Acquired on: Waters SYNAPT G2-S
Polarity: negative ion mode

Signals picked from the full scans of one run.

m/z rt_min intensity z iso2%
229.144 7.04 6.4e3 - -
311.168 7.04 2.9e3 - -
495.259 7.04 2.1e3 - -
471.220 7.04 1.8e3 - -
279.124 7.04 1.7e3 - -
465.248 7.10 5.9e5 1 -
528.262 7.10 1.5e5 1 8
417.212 7.10 6.8e4 1 -
533.236 7.10 4.7e4 - -
550.244 7.10 2.2e4 1 -
345.155 7.10 1.7e4 - -
369.155 7.10 1.1e4 - -
439.194 7.10 8.8e3 1 -
238.077 7.10 5.7e3 2 -
625.356 7.10 5.4e3 - -
413.142 7.10 5.2e3 - -
410.200 7.10 3.7e3 - -
455.227 7.10 2.9e3 1 -
241.144 7.10 2.5e3 - -
378.101 7.18 5.6e4 1 -
298.144 7.18 8.4e3 - -
487.254 7.18 7.1e3 1 -
499.289 7.18 3.4e3 - -
489.234 7.18 2.4e3 - -
245.067 7.18 2.0e3 - -
353.232 7.18 1.9e3 - -
369.174 7.24 2.9e5 - -
371.172 7.24 1.8e4 - -
463.254 7.24 4.0e3 - -
517.299 7.24 3.2e3 - -
607.348 7.24 3.2e3 - -
509.274 7.24 3.1e3 - -
489.269 7.30 4.4e4 1 -
471.241 7.30 3.8e4 1 8
446.290 7.30 1.9e4 - -
419.227 7.30 1.8e4 1 -
511.253 7.30 1.8e4 - -
224.062 7.30 6.1e3 2 -
493.224 7.30 4.4e3 - -
443.227 7.30 3.6e3 1 -
333.191 7.30 3.3e3 - -
243.160 7.30 1.6e3 - -
567.316 7.38 2.3e4 - -
431.228 7.38 7.6e3 1 -
353.199 7.38 3.0e3 1 -
255.160 7.38 2.1e3 - -
493.279 7.44 8.3e3 - -
471.259 7.44 2.3e3 1 -
611.379 7.44 1.9e3 - -
481.242 7.44 1.6e3 - -
413.218 7.52 1.2e5 - -
481.205 7.52 1.4e4 - -
411.202 7.52 1.2e4 1 -
453.211 7.52 3.7e3 - -
512.268 7.57 1.4e5 1 8
395.207 7.57 2.9e4 1 -
421.226 7.57 2.3e4 1 6
227.129 7.57 8.7e3 - -
535.253 7.57 5.2e3 - -
463.195 7.57 4.0e3 1 -
491.286 7.57 2.7e3 - -
289.621 7.57 1.7e3 - -
445.244 7.65 4.2e3 - -
393.192 7.65 2.1e3 - -
381.228 7.65 1.8e3 1 -
373.187 7.65 1.6e3 - -
611.380 7.71 1.6e3 - -
359.207 7.77 2.1e3 - -
288.619 7.85 7.5e3 2 -
397.223 7.91 1.8e4 - -
411.202 7.91 3.1e3 - -
325.184 7.99 2.9e4 1 7
393.171 7.99 1.8e3 1 -
293.179 8.04 1.8e4 1 5
265.148 8.18 3.5e3 - -
441.253 8.18 2.0e3 - -
455.247 8.24 4.8e3 - -
449.254 8.38 4.2e4 - -
573.179 8.59 2.8e3 - -
299.259 9.12 1.8e4 1 -
367.247 9.12 2.4e3 - -
194.906 9.46 2.6e3 - -
206.898 9.46 1.7e3 - -
116.928 9.54 4.2e4 - -
339.200 9.54 1.6e4 1 5
117.929 9.54 5.4e3 - -
216.854 9.54 3.1e3 - -
274.885 9.54 2.7e3 1 -
342.872 9.54 2.3e3 1 -
256.847 9.54 2.1e3 - -
114.934 9.54 1.7e3 - -
271.227 9.60 2.5e3 - -
299.259 9.60 2.3e3 - -
431.192 9.74 2.2e3 1 36
238.836 9.80 5.0e3 - -
222.841 9.80 2.8e3 - -
200.859 10.01 6.1e3 - -
306.823 10.01 2.6e3 - -
485.347 10.01 1.8e3 - -
312.835 10.07 1.6e3 1 -
355.158 10.13 3.8e4 1 7
307.195 10.13 2.4e3 1 -
100.934 10.21 1.0e4 - -
128.928 10.21 1.7e3 - -
144.923 10.27 8.5e3 - -
337.205 10.40 2.6e3 1 -
265.148 10.68 5.0e4 1 4
333.135 10.68 1.6e3 1 -
383.189 10.74 9.8e4 1 -
297.153 10.74 7.1e3 1 6
383.316 10.87 4.3e3 - -
397.332 11.34 1.6e3 - -
411.347 11.67 3.9e3 - -
381.231 12.28 1.8e3 1 -
425.363 12.36 4.6e3 - -
321.174 12.55 4.8e3 1 10
439.379 12.75 4.4e3 - -
136.892 13.16 2.4e3 - -
279.163 13.16 1.9e3 - -
311.168 13.22 3.9e4 1 6
134.895 13.22 6.7e3 - -
309.173 13.22 6.6e3 1 -
379.155 13.22 3.4e3 1 -
321.210 13.22 3.2e3 1 -
720.777 13.22 2.4e3 - -
500.842 13.22 2.0e3 - -
804.738 13.22 1.6e3 - -
425.256 13.22 1.6e3 - -
248.960 13.30 3.3e4 - -
112.985 13.30 2.4e4 1 -
484.869 13.30 5.5e3 1 18
772.791 13.30 4.4e3 - -
416.881 13.30 3.6e3 - -
788.766 13.30 3.5e3 1 33
568.829 13.30 2.9e3 - -
652.791 13.30 2.3e3 - -
348.894 13.30 2.3e3 - -
610.815 13.30 1.8e3 - -
306.919 13.36 3.3e3 - -
146.923 13.42 2.4e3 - -
231.931 13.42 2.1e3 - -
288.619 13.50 2.7e3 2 -
116.928 13.56 3.4e4 - -
117.928 13.56 4.1e3 - -
280.622 13.56 2.3e3 - -
238.077 13.56 1.9e3 2 -
164.927 13.56 1.8e3 - -
246.075 13.63 3.4e3 - -
224.062 13.63 2.1e3 - -
146.937 13.69 1.9e3 - -
145.931 13.77 1.7e4 - -
101.941 13.77 4.1e3 - -
190.928 13.77 1.8e3 - -
235.926 13.83 8.9e3 1 4
352.853 13.83 6.9e3 1 -
420.840 13.83 4.4e3 1 4
356.830 13.83 3.3e3 - -
424.817 13.83 2.1e3 1 -
262.857 13.83 1.9e3 - -
